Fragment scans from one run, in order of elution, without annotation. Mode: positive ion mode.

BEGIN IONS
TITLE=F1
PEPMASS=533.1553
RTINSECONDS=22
127.0392 16
152.0236 16
161.0282 21
177.0124 17
182.0324 105
191.0392 426
192.0371 21
193.0342 14
200.0437 297
209.0479 20
219.0209 28
227.0508 21
233.0484 22
242.0544 40
251.0589 44
254.0490 15
261.0269 57
263.0585 309
264.0621 22
272.0648 370
273.0651 28
279.0376 88
281.0697 240
293.0683 23
302.0758 34
321.0502 170
323.0782 34
332.0844 44
344.0880 116
353.0923 443
354.0951 29
362.0955 999
363.0638 54
363.1010 42
364.0967 22
381.0713 44
END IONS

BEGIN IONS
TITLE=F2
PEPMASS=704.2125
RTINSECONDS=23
127.0410 11
145.0503 37
163.0604 128
164.0648 10
263.0609 12
272.0668 24
281.0697 20
325.1121 50
326.1156 10
343.1237 12
353.0920 44
362.0966 290
363.1004 26
365.1053 999
366.1087 67
END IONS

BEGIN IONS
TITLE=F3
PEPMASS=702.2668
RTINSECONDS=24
91.0401 18
97.0295 21
127.0389 35
145.0499 195
146.0523 12
163.0602 629
164.0643 25
181.0717 16
182.0335 14
191.0385 22
200.0424 12
263.0609 54
272.0659 81
281.0695 68
321.0486 14
325.1124 193
326.1181 29
332.0913 21
343.1229 53
344.0907 26
344.1240 11
353.0914 163
354.1007 13
360.1489 12
362.0962 999
363.0993 64
365.1041 112
END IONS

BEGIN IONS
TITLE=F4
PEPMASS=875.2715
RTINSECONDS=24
353.0931 54
362.0963 999
363.0998 84
364.0942 16
533.1555 100
533.6534 53
534.1566 17
534.6628 10
END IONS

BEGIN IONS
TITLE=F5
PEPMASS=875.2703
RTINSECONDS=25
272.0672 11
281.0714 11
353.0891 50
362.0965 999
363.0997 85
364.0928 34
533.1547 130
533.6555 49
534.1661 22
END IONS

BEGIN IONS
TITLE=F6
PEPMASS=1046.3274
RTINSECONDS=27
163.0583 66
181.0711 10
325.1133 68
326.1171 17
343.1227 50
353.0925 14
360.1559 27
362.0963 999
363.1003 94
364.0930 43
365.1068 158
366.1056 21
533.1551 366
533.6591 161
534.1564 56
535.1498 18
704.2196 12
END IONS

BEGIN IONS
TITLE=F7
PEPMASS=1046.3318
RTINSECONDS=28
145.0480 14
163.0605 73
325.1138 78
326.1182 16
343.1244 41
360.1487 17
362.0971 999
363.1012 100
364.0999 26
365.1070 156
366.1072 28
533.1563 469
533.6539 242
534.1583 74
534.6616 26
535.1545 14
535.6503 11
704.2061 18
END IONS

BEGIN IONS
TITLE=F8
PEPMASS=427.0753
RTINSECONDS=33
85.0293 61
97.0268 69
134.9952 60
143.0020 164
147.1146 60
158.9966 160
171.0025 147
173.0134 51
174.9639 72
177.0071 103
179.0212 87
185.0123 100
189.0056 230
191.0341 70
195.0189 139
196.0203 84
199.9852 53
200.0410 61
201.0060 326
203.0205 71
204.0838 59
207.0184 55
213.0308 103
219.0181 160
221.0338 54
231.0129 93
237.0265 232
237.0619 55
261.0287 552
262.0328 86
263.0523 52
279.0386 999
280.0406 158
297.0511 67
321.0464 59
361.2516 55
END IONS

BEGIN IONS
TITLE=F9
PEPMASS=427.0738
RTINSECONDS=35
98.9808 49
138.9720 45
141.9844 51
143.0027 100
156.0061 51
158.9999 78
171.0132 58
173.9599 51
174.0485 67
177.0052 146
179.0197 52
182.9850 71
185.0037 54
185.0273 53
189.0068 102
194.9931 71
198.9776 63
201.0071 150
213.0078 94
219.0159 138
236.9846 44
237.0273 43
238.0342 84
256.0741 44
261.0289 676
262.0337 141
263.0552 54
272.0689 48
279.0382 999
280.0397 59
283.0422 55
293.0232 43
307.0300 66
321.0516 57
353.0902 73
366.1065 44
END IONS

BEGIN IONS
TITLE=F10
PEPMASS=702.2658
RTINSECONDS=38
91.0386 11
97.0269 20
127.0391 25
145.0495 89
145.0756 18
146.0514 13
163.0601 302
164.0637 41
181.0691 11
200.0464 21
204.0917 11
261.0288 27
263.0569 30
272.0641 78
281.0695 86
321.0497 26
323.0811 27
325.1108 126
326.1305 12
343.1250 44
344.0859 33
353.0893 117
354.0931 20
362.0964 999
363.1011 86
365.1038 176
435.1253 14
533.1489 13
644.0204 10
END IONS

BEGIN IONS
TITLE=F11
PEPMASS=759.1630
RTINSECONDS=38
171.0013 67
190.0078 53
261.0315 307
262.0302 117
279.0381 410
321.0491 729
322.0478 95
329.0293 65
330.9703 61
333.0414 49
351.0587 51
359.0049 53
365.1024 80
393.0774 169
398.1153 51
417.0462 438
418.0566 64
419.0415 98
419.1711 47
435.0558 741
436.0604 107
437.0624 182
438.6834 47
483.1045 999
484.1088 257
485.0999 124
513.1108 122
543.1257 68
544.1363 65
580.0023 59
603.1432 572
604.1884 53
715.2626 52
END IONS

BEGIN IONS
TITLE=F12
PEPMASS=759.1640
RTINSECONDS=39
129.0579 68
177.0188 60
255.0210 71
261.0328 326
269.0167 83
279.0376 833
281.0420 138
297.0520 62
321.0489 945
351.9729 91
355.0180 60
362.1062 69
365.1017 109
381.0701 61
393.0751 167
417.0378 297
418.0570 64
419.0486 113
432.1000 74
435.0591 532
436.0536 125
437.0545 261
441.0957 63
451.0548 100
455.9877 61
483.0359 61
483.0996 999
484.1113 395
487.0933 146
494.9892 64
518.9698 75
543.1160 159
603.1448 685
604.1545 64
605.1647 88
696.0298 61
END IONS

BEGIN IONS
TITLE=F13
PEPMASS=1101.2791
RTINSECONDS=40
321.0548 137
343.1296 97
365.1071 421
366.1217 59
374.0710 74
394.0920 64
417.0487 165
420.0668 62
423.0723 60
427.8878 58
431.4855 55
435.0615 243
437.0451 53
437.0766 71
443.0328 67
447.0406 73
483.1162 175
504.0716 65
552.1469 54
570.5904 61
603.1451 999
604.1527 199
636.0287 67
660.1083 56
665.4868 64
717.0974 61
723.1055 67
723.1877 192
724.1862 121
728.1096 71
759.1620 574
761.1648 144
761.7980 83
762.1577 80
763.1759 74
781.1548 56
END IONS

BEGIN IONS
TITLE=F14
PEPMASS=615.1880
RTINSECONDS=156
156.0118 25
202.9711 24
204.0416 24
295.1873 24
295.9748 21
300.9691 28
301.0670 114
319.0867 24
323.0527 17
323.9860 19
337.1045 999
338.1061 142
339.1064 30
339.2580 26
340.2342 19
376.2126 22
392.0331 21
414.9497 19
447.0399 18
453.4771 21
462.2737 36
470.9318 19
474.0973 18
514.3426 18
521.0419 17
524.8480 18
530.0403 18
531.5471 25
535.0125 20
540.0641 28
599.1350 17
END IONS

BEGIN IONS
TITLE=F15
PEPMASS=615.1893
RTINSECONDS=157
120.9881 33
155.0833 46
191.0255 45
201.9748 51
241.1316 39
301.0719 171
302.0815 37
323.0498 34
337.1031 999
338.1108 330
355.2016 33
425.8900 50
431.0662 38
433.1441 32
443.9595 35
451.9184 31
457.4635 37
458.9981 44
463.1191 31
464.1447 37
464.5562 31
466.8228 33
466.8739 31
488.8566 32
489.0825 33
490.4979 35
502.5633 39
511.0096 33
523.5795 34
579.0762 42
580.7627 39
585.8828 44
597.0273 35
END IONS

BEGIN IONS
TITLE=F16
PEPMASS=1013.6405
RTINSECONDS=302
136.0753 209
169.1364 231
183.1484 337
197.1071 133
197.1261 197
198.1223 265
211.1445 431
212.1459 137
217.1394 106
226.1187 999
240.1783 104
271.1453 113
282.1755 115
323.1741 136
327.1723 120
339.2028 103
354.1750 141
381.7151 120
408.2583 108
426.2332 167
436.2456 123
437.2575 174
453.2418 207
466.7759 111
470.2456 144
507.2202 195
552.3140 133
589.3301 122
624.3734 324
625.3682 115
653.8751 107
762.9337 122
862.4672 159
905.4930 133
968.5426 149
988.5321 142
END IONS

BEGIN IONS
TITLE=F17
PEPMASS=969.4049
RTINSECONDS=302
115.0859 229
120.0818 97
136.0802 130
183.1142 103
183.1465 646
198.1229 236
211.1423 290
215.1368 98
226.1183 999
226.1512 147
245.1410 129
261.1180 128
286.1408 136
298.1408 150
308.1951 125
316.1473 115
323.1708 319
327.1808 109
344.1940 122
365.2103 99
397.2274 143
409.2708 123
436.2560 154
453.2418 174
488.2631 111
530.3035 122
565.3054 155
570.2855 99
598.3057 177
604.8337 125
654.3815 138
663.0380 138
845.4199 114
862.4590 125
905.5072 103
946.5386 103
END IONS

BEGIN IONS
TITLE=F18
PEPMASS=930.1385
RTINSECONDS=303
101.0709 350
181.1025 160
183.1500 999
184.1452 140
198.1214 192
211.1429 848
217.1327 195
226.1200 607
227.1217 163
243.1538 139
245.1274 220
268.1603 149
281.1653 155
323.1747 220
325.1839 176
325.2226 158
339.2089 158
354.1764 182
368.2363 186
410.2340 179
436.2529 272
448.2302 169
453.2438 249
507.2264 155
512.2919 176
533.3136 150
552.3161 183
571.2961 139
583.3183 141
598.3149 150
624.3680 165
661.3770 156
697.3638 300
712.3906 140
862.4669 148
905.4792 142
END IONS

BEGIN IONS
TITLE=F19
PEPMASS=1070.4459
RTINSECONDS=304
169.1326 167
183.1490 428
184.1521 137
198.1240 221
211.1436 622
212.1472 135
217.1314 149
226.1187 999
226.1558 150
227.1227 147
257.1236 201
309.1540 143
323.1714 450
327.1673 185
354.1758 193
415.2511 144
436.2547 486
437.2550 188
453.2457 172
470.2403 160
485.2930 134
507.2171 206
511.2897 192
533.3074 212
598.3120 186
606.3601 139
624.3664 269
626.3835 228
640.3807 238
663.4172 143
697.3754 144
862.4800 142
905.4922 160
946.5380 157
984.0538 166
1060.6201 145
END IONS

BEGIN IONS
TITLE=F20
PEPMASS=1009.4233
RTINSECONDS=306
120.0783 171
129.1029 117
136.0756 162
183.1509 343
197.1320 150
199.1258 175
211.1436 450
217.1377 129
226.1176 999
227.1217 144
240.0978 205
243.1458 153
245.1277 139
252.1084 124
280.1633 163
323.1698 173
324.2296 173
339.2109 149
341.1780 161
354.1738 124
407.2758 159
408.2211 116
410.2414 125
426.2396 125
436.2473 193
453.2454 205
507.2309 130
572.3246 199
600.2713 118
640.3812 115
677.3947 123
697.3766 116
698.3521 114
753.4514 123
806.4398 118
862.4622 176
END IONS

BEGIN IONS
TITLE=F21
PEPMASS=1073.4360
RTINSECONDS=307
110.0700 140
169.1339 141
183.1497 559
184.1534 130
198.1219 396
211.1424 598
226.1186 999
226.1545 188
252.1100 140
309.1583 224
323.1741 456
327.1682 325
339.2041 141
396.2195 192
421.2764 150
436.2527 511
453.2896 156
470.2469 138
493.2790 131
509.3071 160
511.2890 289
533.3185 170
552.3115 133
596.3795 141
598.2971 184
624.3717 224
640.3771 213
640.8708 156
663.4152 143
697.3727 207
721.4258 146
862.4941 133
890.0244 155
903.4844 140
1016.3260 140
1059.6173 161
END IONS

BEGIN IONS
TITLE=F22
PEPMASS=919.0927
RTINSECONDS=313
115.0858 288
136.0747 147
146.0896 127
183.1478 457
198.1234 347
199.1076 217
205.1167 154
211.1407 305
226.1184 999
233.1308 130
245.1285 283
309.1540 179
323.1716 262
324.1776 179
325.1856 185
327.1641 193
339.2074 169
354.1716 229
399.2212 178
405.2099 168
436.2474 203
440.2480 192
453.2437 163
470.2399 131
470.2592 134
484.2565 133
507.2209 223
569.3044 137
598.3021 181
599.2988 126
624.3725 254
625.3787 142
639.3847 124
663.4078 128
691.3555 127
698.3594 129
END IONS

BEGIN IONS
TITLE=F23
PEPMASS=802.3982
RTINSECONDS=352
119.0845 32
125.0048 32
180.9345 36
184.0686 32
208.9252 31
220.0389 237
250.0475 88
268.0568 52
308.8143 33
308.9445 32
337.2741 999
338.2791 328
338.3738 36
363.0501 41
371.0314 35
377.0382 36
385.0628 34
437.1817 34
455.1592 31
466.1349 48
492.1543 36
495.5768 33
497.5830 34
537.0181 36
556.3000 120
574.0747 38
586.3207 34
604.3289 48
613.0404 32
622.0378 46
622.3196 43
626.8819 32
651.0038 31
670.3378 40
718.0227 31
759.0002 36
END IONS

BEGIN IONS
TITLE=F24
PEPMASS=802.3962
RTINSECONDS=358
106.0709 47
122.0595 73
124.0716 37
134.0612 60
152.0708 192
170.0836 73
184.0748 79
188.0910 101
206.1015 63
220.0372 77
250.0419 49
268.0621 32
276.0652 43
294.0746 121
337.2738 999
338.2759 280
339.2775 41
350.1404 72
368.1495 76
462.9366 30
478.2942 109
538.2899 211
539.3003 60
556.3043 959
557.3069 228
568.3009 32
569.2939 34
586.3114 173
587.3145 36
604.3263 128
622.3489 34
640.3355 30
644.0103 32
766.3660 55
784.3892 50
802.3883 84
END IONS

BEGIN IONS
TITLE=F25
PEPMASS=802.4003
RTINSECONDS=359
140.0691 112
152.0724 115
170.0820 78
184.0754 80
188.0892 164
220.0342 276
250.0645 46
276.0639 48
294.0727 255
299.8537 43
337.2748 931
337.3745 46
338.2745 247
339.2773 56
350.1537 43
437.8594 47
478.2922 67
532.8473 44
538.2953 191
539.3030 54
540.2994 45
541.3151 46
556.3030 999
556.3848 61
557.3048 231
558.3179 91
559.4617 50
586.3091 102
587.3173 43
604.3229 139
638.6403 54
641.3624 43
743.4693 45
766.3911 51
784.3903 75
802.3923 74
END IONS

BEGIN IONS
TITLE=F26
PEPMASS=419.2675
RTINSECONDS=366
211.0993 81
213.0805 11
229.1103 210
230.1158 18
247.1225 556
248.1246 58
265.0960 17
265.1321 999
266.1368 71
267.1273 26
283.1424 113
284.1489 13
401.2580 27
419.2660 30
END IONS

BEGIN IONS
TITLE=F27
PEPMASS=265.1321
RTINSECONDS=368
105.0667 25
110.9738 17
128.9837 21
136.0884 17
165.0112 43
166.9859 16
175.0710 16
177.9007 18
191.0384 19
195.0637 16
201.0125 20
203.0746 18
210.9005 17
211.1019 295
212.1042 24
217.0509 18
223.0052 16
229.1092 180
230.1127 20
230.1379 21
231.1056 18
231.1409 18
247.1221 548
248.1223 84
249.1249 17
249.1436 21
249.1892 16
250.0745 21
250.1141 29
250.1541 18
253.9936 18
265.1314 999
END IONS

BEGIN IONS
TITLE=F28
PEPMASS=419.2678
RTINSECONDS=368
139.9162 13
149.0621 18
154.9994 14
164.1119 11
188.9562 18
193.0760 13
203.0630 14
211.1021 101
227.0912 13
229.1114 218
230.1191 14
234.1765 13
246.9853 11
247.1217 556
247.2756 13
248.1262 41
249.1178 12
256.1532 14
258.0723 12
265.0845 19
265.1321 999
266.1352 72
267.1340 39
281.1099 16
283.1418 76
289.1528 12
309.1739 11
322.9936 13
333.9526 13
339.2316 15
341.9139 18
357.2243 13
358.9690 12
361.1962 14
401.2637 11
419.2645 45
END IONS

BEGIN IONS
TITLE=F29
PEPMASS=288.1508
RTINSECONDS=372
102.9724 60
132.9782 55
143.9950 64
148.1049 59
148.9619 60
148.9872 52
161.1033 60
165.0553 58
172.1156 52
189.0618 54
193.8863 66
199.9553 54
203.0770 62
204.9727 58
210.0500 52
211.0978 105
217.0728 56
220.1195 54
229.0821 56
229.1111 239
230.1210 91
231.1185 62
233.0678 101
242.1439 56
247.1214 999
248.1243 105
260.1998 53
265.1306 618
283.1124 68
END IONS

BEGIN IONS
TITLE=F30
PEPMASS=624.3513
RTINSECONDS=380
154.0875 12
288.9931 11
289.9422 14
291.9365 16
311.9494 10
331.9552 14
337.2753 23
351.9613 13
393.9729 25
411.9814 10
413.9695 15
415.9716 29
455.9890 24
475.9945 36
477.9930 54
540.0070 167
541.0164 24
558.0155 73
622.0287 999
END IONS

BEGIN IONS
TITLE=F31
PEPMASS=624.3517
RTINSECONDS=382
289.9417 11
331.9558 10
337.2742 15
351.9581 13
373.9624 11
393.9695 27
413.9763 14
415.9755 28
455.9874 31
475.9926 29
477.9862 45
540.0044 130
541.0087 28
558.0148 44
622.0289 999
END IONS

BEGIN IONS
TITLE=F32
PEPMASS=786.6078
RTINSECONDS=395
113.1003 80
184.0735 999
185.0798 135
350.2568 45
353.1793 61
355.3138 53
364.3030 48
388.9876 46
524.9941 59
531.5781 51
599.5056 43
603.0710 42
603.5341 198
605.5475 100
607.3096 46
611.4053 46
670.2336 41
692.0065 52
784.5905 42
786.5986 53
END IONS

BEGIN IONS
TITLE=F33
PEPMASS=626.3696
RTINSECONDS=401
150.9826 37
154.0893 37
167.0367 28
168.0842 28
172.0997 29
174.9572 35
178.9764 45
191.1743 34
205.1912 30
231.1292 29
234.0521 69
254.9898 34
264.8737 36
272.9896 31
285.8814 50
310.9231 30
323.2313 39
332.9552 43
339.2876 118
395.9728 40
417.8795 32
457.9998 36
478.9858 97
495.0663 40
504.0256 29
525.1667 32
540.0172 58
541.0033 223
542.0141 78
622.0220 50
623.0295 999
624.0328 315
END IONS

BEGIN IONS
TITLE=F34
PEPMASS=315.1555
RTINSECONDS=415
105.0334 83
118.9838 43
119.0842 32
135.0463 35
136.1305 35
145.0162 40
148.1342 42
149.0202 32
149.0582 58
149.1315 35
156.9817 33
175.0019 60
177.1302 37
190.9712 44
192.9931 35
213.0819 43
215.1426 40
219.1775 149
222.1906 46
239.1377 80
240.1369 57
251.1410 47
255.1089 88
257.1427 250
258.1446 47
269.0880 48
271.0999 37
275.1530 999
276.1504 80
279.1535 34
283.1238 39
285.2764 40
291.1280 142
293.1632 578
294.1655 75
311.1749 46
END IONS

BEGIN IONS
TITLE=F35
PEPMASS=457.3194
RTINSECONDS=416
223.1522 11
239.1313 148
240.1340 18
241.1617 10
257.1423 215
258.1490 31
275.1523 999
276.1554 107
277.1879 54
293.1635 395
294.1667 49
311.1741 54
END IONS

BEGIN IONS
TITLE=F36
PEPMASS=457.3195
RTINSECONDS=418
239.1325 108
240.1363 20
257.1437 218
258.1453 27
275.1526 999
275.2865 11
276.1562 99
277.1587 21
277.1831 33
278.1948 13
293.1632 478
294.1636 55
311.1749 66
END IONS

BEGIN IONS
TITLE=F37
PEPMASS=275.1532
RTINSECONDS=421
130.0381 19
146.9981 28
147.0277 18
167.0884 17
176.1113 22
181.0141 23
186.0115 21
193.0688 22
200.1430 19
201.1661 17
205.0384 21
212.2313 21
220.8636 17
221.1348 18
230.0417 18
233.1067 18
239.1348 206
240.1343 54
241.1082 27
243.1084 19
255.1841 21
255.8812 17
257.1411 355
258.1491 85
259.1770 20
265.1728 26
275.1526 999
END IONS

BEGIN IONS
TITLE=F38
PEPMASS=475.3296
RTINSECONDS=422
115.0048 25
129.0502 25
185.0016 27
239.1381 142
241.1297 24
247.0634 27
257.1379 178
258.0330 32
258.1414 29
270.1191 25
275.1536 999
276.1541 164
276.2125 25
289.2901 45
293.1622 459
294.1699 34
295.1610 46
307.1538 30
309.1317 27
311.1734 81
321.2209 32
337.2716 24
353.2009 30
353.3102 33
362.7864 24
392.9935 25
405.1079 37
434.1091 31
452.2120 34
473.3451 40
END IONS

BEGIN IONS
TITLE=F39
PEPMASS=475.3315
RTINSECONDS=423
147.0830 35
175.0335 40
186.9872 31
215.0151 37
225.0015 28
239.0927 40
239.1341 135
240.1351 50
253.0035 30
257.1419 290
258.1418 29
261.1309 32
262.8850 31
273.1396 26
275.1532 999
275.2056 28
276.1558 149
291.1295 28
293.1122 32
293.1630 656
294.1719 59
295.1780 33
310.9201 30
311.1711 85
321.0568 31
323.2656 26
341.2076 38
343.2017 33
354.2257 26
420.1077 29
427.8266 44
451.2411 36
END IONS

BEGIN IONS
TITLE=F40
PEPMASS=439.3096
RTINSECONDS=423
171.0477 37
172.9923 30
189.0778 41
198.9740 37
201.0364 28
211.9090 35
239.1354 149
244.0678 30
245.1496 33
255.1051 33
257.1433 251
258.1487 76
265.1046 39
269.0443 29
274.0760 48
275.1529 999
276.1529 89
287.1014 33
288.7297 36
293.1635 373
293.2421 32
294.1656 76
309.1801 37
316.1847 32
318.9944 33
327.0273 29
329.0819 35
329.2054 39
351.1696 36
365.1878 31
END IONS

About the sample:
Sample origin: Homo sapiens
Instrument: maXis
Method: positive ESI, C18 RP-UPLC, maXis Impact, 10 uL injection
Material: breast milk
Clinical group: healthy
Extract: methanol-water (4:1)
